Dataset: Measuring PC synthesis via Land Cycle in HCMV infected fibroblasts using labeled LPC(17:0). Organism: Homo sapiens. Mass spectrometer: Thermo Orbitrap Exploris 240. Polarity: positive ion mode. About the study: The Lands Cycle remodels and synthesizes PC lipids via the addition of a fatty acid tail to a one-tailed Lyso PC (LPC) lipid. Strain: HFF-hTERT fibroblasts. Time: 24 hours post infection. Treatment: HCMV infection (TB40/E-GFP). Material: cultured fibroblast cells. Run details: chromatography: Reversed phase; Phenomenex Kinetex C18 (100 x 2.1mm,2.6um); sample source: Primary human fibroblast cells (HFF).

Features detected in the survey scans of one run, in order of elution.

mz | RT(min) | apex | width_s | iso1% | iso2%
225.0429 | 6.67 | 5.7e4 | 8 | - | -
1040.7079 | 6.69 | 4.8e5 | 4 | 69 | 26
1062.6899 | 6.69 | 3.3e5 | 4 | 61 | -
933.5456 | 6.69 | 1.6e5 | 3 | 74 | -
847.5296 | 6.69 | 1.5e5 | 4 | 49 | -
651.5345 | 6.69 | 9.9e4 | 4 | - | -
717.5249 | 6.69 | 8.3e4 | 12 | - | -
771.5136 | 6.69 | 7.9e4 | 4 | - | -
770.4933 | 6.69 | 7.1e4 | 8 | - | -
869.5112 | 6.69 | 6.3e4 | 4 | - | -
404.3289 | 6.69 | 5.8e4 | 7 | - | -
700.2517 | 6.69 | 5.3e4 | 8 | - | -
824.5338 | 6.69 | 4.9e4 | 4 | - | -
632.5278 | 6.70 | 4.0e5 | 4 | 45 | -
553.3896 | 6.70 | 3.3e5 | 4 | 48 | -
928.5892 | 6.70 | 2.1e5 | 5 | 54 | -
709.5534 | 6.70 | 9.1e4 | 14 | 35 | -
618.5122 | 6.70 | 9.1e4 | 3 | - | -
955.5274 | 6.70 | 7.9e4 | 3 | - | -
440.3579 | 6.70 | 7.5e4 | 9 | - | -
422.3395 | 6.70 | 6.5e4 | 5 | - | -
726.5042 | 6.72 | 8.6e4 | 19 | 46 | -
363.1566 | 6.72 | 8.0e4 | 107 | - | -
638.4986 | 6.72 | 6.4e4 | 9 | - | -
409.1622 | 6.72 | 6.0e4 | 36 | - | -
506.4333 | 6.72 | 5.8e4 | 6 | - | -
876.6391 | 6.73 | 2.4e5 | 3 | 54 | -
999.5142 | 6.73 | 2.0e5 | 5 | 62 | -
898.6210 | 6.73 | 1.9e5 | 5 | 57 | -
721.4603 | 6.73 | 1.8e5 | 3 | 33 | -
988.6835 | 6.73 | 1.6e5 | 4 | 61 | -
737.5560 | 6.73 | 1.3e5 | 9 | - | -
697.5533 | 6.73 | 1.2e5 | 8 | - | -
993.4972 | 6.73 | 9.7e4 | 4 | - | -
935.5406 | 6.73 | 9.6e4 | 6 | - | -
925.5108 | 6.73 | 8.0e4 | 3 | - | -
661.5276 | 6.73 | 7.8e4 | 3 | - | -
953.5525 | 6.73 | 7.5e4 | 3 | - | -
947.5008 | 6.73 | 7.0e4 | 3 | - | -
734.5688 | 6.73 | 6.2e4 | 7 | - | -
557.4521 | 6.74 | 1.6e5 | 9 | - | -
716.5218 | 6.74 | 1.6e5 | 13 | - | -
844.5085 | 6.74 | 1.5e5 | 12 | 51 | -
371.3065 | 6.74 | 1.3e5 | 8 | - | -
827.6712 | 6.74 | 1.1e5 | 3 | - | -
750.5632 | 6.74 | 1.1e5 | 10 | - | -
431.2429 | 6.74 | 5.3e4 | 7 | - | -
551.3707 | 6.76 | 4.6e5 | 9 | 33 | -
1052.7078 | 6.76 | 3.2e5 | 4 | 72 | 28
341.2685 | 6.76 | 2.7e5 | 11 | - | -
1074.6904 | 6.76 | 2.3e5 | 4 | 46 | -
513.4146 | 6.76 | 1.4e5 | 10 | 53 | -
799.5452 | 6.76 | 1.0e5 | 6 | - | -
779.5406 | 6.76 | 9.9e4 | 14 | - | -
544.4570 | 6.76 | 8.1e4 | 12 | - | -
533.4501 | 6.76 | 6.1e4 | 8 | - | -
682.5608 | 6.77 | 3.9e5 | 5 | 38 | -
754.5369 | 6.77 | 3.6e5 | 10 | - | -
520.5087 | 6.77 | 1.6e5 | 3 | - | -
878.5759 | 6.77 | 8.9e4 | 4 | - | -
766.5591 | 6.77 | 8.0e4 | 8 | - | -
963.5145 | 6.77 | 7.5e4 | 3 | - | -
762.5053 | 6.77 | 7.1e4 | 6 | - | -
875.5644 | 6.78 | 5.2e5 | 5 | 62 | -
895.5268 | 6.78 | 3.4e5 | 6 | 60 | -
919.5264 | 6.78 | 3.1e5 | 5 | 65 | -
1261.8137 | 6.78 | 2.3e5 | 3 | 63 | -
691.5746 | 6.78 | 2.0e5 | 5 | 45 | -
596.5658 | 6.78 | 9.6e4 | 5 | - | -
538.5192 | 6.78 | 7.7e4 | 3 | - | -
1283.7969 | 6.78 | 7.1e4 | 5 | - | -
460.3056 | 6.78 | 6.5e4 | 7 | - | -
799.5301 | 6.78 | 6.0e4 | 8 | - | -
644.5732 | 6.78 | 5.5e4 | 7 | - | -
742.5372 | 6.80 | 3.5e5 | 12 | 47 | -
804.5519 | 6.80 | 2.6e5 | 11 | - | -
935.5604 | 6.80 | 2.5e5 | 4 | 60 | -
721.5847 | 6.80 | 1.2e5 | 7 | - | -
976.6831 | 6.80 | 9.9e4 | 3 | - | -
851.5012 | 6.80 | 9.2e4 | 7 | - | -
862.5335 | 6.80 | 8.8e4 | 8 | - | -
749.5149 | 6.80 | 7.5e4 | 14 | - | -
532.4479 | 6.81 | 4.5e5 | 9 | - | -
601.5229 | 6.81 | 4.4e5 | 11 | 18 | -
930.6050 | 6.81 | 3.2e5 | 5 | 61 | -
612.5192 | 6.81 | 2.6e5 | 9 | - | -
447.3469 | 6.81 | 2.0e5 | 19 | - | -
548.4670 | 6.81 | 1.7e5 | 4 | - | -
755.5406 | 6.81 | 1.6e5 | 10 | - | -
504.4048 | 6.81 | 1.5e5 | 11 | - | -
834.2376 | 6.81 | 9.7e4 | 23 | - | -
957.5422 | 6.81 | 9.0e4 | 4 | - | -
807.4944 | 6.81 | 8.4e4 | 14 | - | -
771.5486 | 6.81 | 8.0e4 | 7 | - | -
764.5337 | 6.81 | 7.6e4 | 14 | - | -
694.5280 | 6.81 | 6.4e4 | 12 | - | -
603.3841 | 6.81 | 5.0e4 | 8 | - | -
784.5081 | 6.83 | 3.1e5 | 21 | 64 | 21
783.5145 | 6.83 | 2.7e5 | 8 | - | -
729.5704 | 6.83 | 2.4e5 | 7 | 47 | -
776.5788 | 6.83 | 1.8e5 | 11 | - | -
855.5130 | 6.83 | 1.6e5 | 12 | - | -
811.5369 | 6.83 | 1.6e5 | 4 | - | -
772.6439 | 6.83 | 1.3e5 | 5 | - | -
913.5784 | 6.83 | 9.1e4 | 4 | - | -
454.3737 | 6.83 | 7.9e4 | 12 | - | -
787.5263 | 6.84 | 2.7e5 | 8 | 43 | -
738.5058 | 6.84 | 2.4e5 | 5 | - | -
664.5270 | 6.84 | 1.9e5 | 13 | - | -
861.5302 | 6.84 | 1.9e5 | 8 | - | -
923.5607 | 6.84 | 1.7e5 | 4 | 48 | -
919.6086 | 6.84 | 1.4e5 | 5 | - | -
760.4876 | 6.84 | 9.2e4 | 8 | - | -
802.4904 | 6.84 | 9.1e4 | 7 | - | -
810.5336 | 6.85 | 1.8e5 | 7 | - | -
918.6047 | 6.85 | 1.5e5 | 7 | - | -
726.0581 | 6.85 | 1.5e5 | 3 | - | -
806.4907 | 6.85 | 1.3e5 | 15 | - | -
929.5177 | 6.85 | 7.9e4 | 6 | - | -
733.5469 | 6.85 | 6.7e4 | 9 | - | -
747.5689 | 6.85 | 6.6e4 | 19 | - | -
579.4019 | 6.85 | 6.3e4 | 10 | - | -
405.2101 | 6.85 | 5.9e4 | 23 | - | -
517.4465 | 6.87 | 9.1e4 | 10 | - | -
586.4523 | 6.87 | 8.9e4 | 16 | - | -
610.4099 | 6.87 | 4.8e4 | 7 | - | -
492.4773 | 6.88 | 5.6e5 | 4 | 35 | -
532.4700 | 6.88 | 2.7e5 | 3 | 27 | -
510.4879 | 6.88 | 2.3e5 | 3 | - | -
516.4257 | 6.88 | 1.5e5 | 4 | - | -
809.5719 | 6.88 | 1.2e5 | 15 | - | -
777.5817 | 6.88 | 1.1e5 | 7 | - | -
825.5451 | 6.88 | 8.5e4 | 9 | - | -
1249.8143 | 6.88 | 6.2e4 | 3 | - | -
579.5344 | 6.89 | 3.3e5 | 4 | 41 | -
861.5452 | 6.89 | 3.1e5 | 3 | 37 | -
423.3808 | 6.89 | 2.3e5 | 4 | - | -
878.6548 | 6.89 | 2.0e5 | 4 | 56 | -
856.5894 | 6.89 | 1.5e5 | 6 | 71 | -
899.5604 | 6.91 | 3.8e5 | 7 | 63 | -
723.5686 | 6.91 | 3.0e5 | 16 | - | -
998.2872 | 6.91 | 2.8e5 | 4 | 80 | 83
785.5293 | 6.91 | 2.0e5 | 6 | 46 | -
651.5668 | 6.91 | 1.9e5 | 7 | 41 | -
839.5627 | 6.91 | 1.6e5 | 5 | - | -
812.5874 | 6.91 | 1.3e5 | 5 | - | -
274.2739 | 6.91 | 1.3e5 | 24 | - | -
817.5426 | 6.91 | 1.2e5 | 4 | - | -
644.5726 | 6.91 | 8.7e4 | 10 | - | -
807.5112 | 6.91 | 8.2e4 | 4 | - | -
469.2195 | 6.91 | 8.1e4 | 48 | - | -
763.5464 | 6.91 | 6.3e4 | 5 | - | -
683.3181 | 6.91 | 5.7e4 | 6 | - | -
770.4937 | 6.91 | 5.6e4 | 8 | - | -
617.5500 | 6.92 | 3.1e5 | 7 | 40 | -
1054.7233 | 6.92 | 2.4e5 | 4 | 66 | -
735.5694 | 6.92 | 2.0e5 | 20 | - | -
569.4770 | 6.92 | 1.9e5 | 6 | - | -
780.5739 | 6.92 | 1.8e5 | 7 | - | -
811.5275 | 6.92 | 1.4e5 | 29 | - | -
659.4465 | 6.92 | 1.3e5 | 5 | - | -
802.5347 | 6.92 | 1.2e5 | 11 | - | -
921.5421 | 6.92 | 1.1e5 | 7 | - | -
1159.9287 | 6.92 | 1.1e5 | 5 | - | -
766.6449 | 6.92 | 8.8e4 | 4 | - | -
846.5238 | 6.92 | 7.3e4 | 9 | - | -
856.6051 | 6.92 | 6.3e4 | 4 | 84 | -
724.5697 | 6.94 | 4.2e5 | 4 | 34 | -
894.6052 | 6.94 | 4.1e5 | 7 | 61 | -
702.5872 | 6.94 | 3.3e5 | 4 | - | -
668.5820 | 6.94 | 3.2e5 | 6 | 47 | -
613.5143 | 6.94 | 2.4e5 | 5 | 34 | -
877.5786 | 6.94 | 1.8e5 | 7 | 86 | -
427.1726 | 6.94 | 1.1e5 | 29 | - | -
642.5299 | 6.94 | 7.7e4 | 7 | - | -
382.1706 | 6.94 | 6.1e4 | 14 | - | -
668.6183 | 6.95 | 3.3e5 | 7 | 33 | -
368.3887 | 6.95 | 2.6e5 | 4 | - | -
385.3465 | 6.95 | 2.1e5 | 5 | 38 | -
453.3936 | 6.95 | 2.0e5 | 7 | 37 | -
858.5236 | 6.95 | 1.9e5 | 29 | - | -
427.4144 | 6.95 | 1.6e5 | 5 | - | -
731.5962 | 6.95 | 1.4e5 | 6 | - | -
540.5349 | 6.95 | 9.6e4 | 3 | - | -
734.4702 | 6.95 | 8.9e4 | 6 | - | -
714.5055 | 6.95 | 8.1e4 | 18 | - | -
449.3965 | 6.96 | 3.3e5 | 4 | 29 | -
782.5586 | 6.96 | 2.3e5 | 7 | - | -
444.4410 | 6.96 | 1.2e5 | 3 | - | -
734.5688 | 6.96 | 1.2e5 | 7 | - | -
890.6549 | 6.96 | 1.1e5 | 4 | - | -
965.6160 | 6.96 | 9.8e4 | 5 | 63 | -
796.5076 | 6.96 | 9.5e4 | 16 | - | -
912.6369 | 6.96 | 9.1e4 | 5 | - | -
664.4567 | 6.96 | 7.3e4 | 15 | - | -
766.5946 | 6.96 | 6.9e4 | 6 | - | -
712.4878 | 6.98 | 1.9e5 | 7 | 51 | -
751.5715 | 6.98 | 1.3e5 | 9 | 53 | -
1226.8076 | 6.98 | 9.5e4 | 6 | - | -
960.6606 | 6.98 | 9.4e4 | 7 | - | -
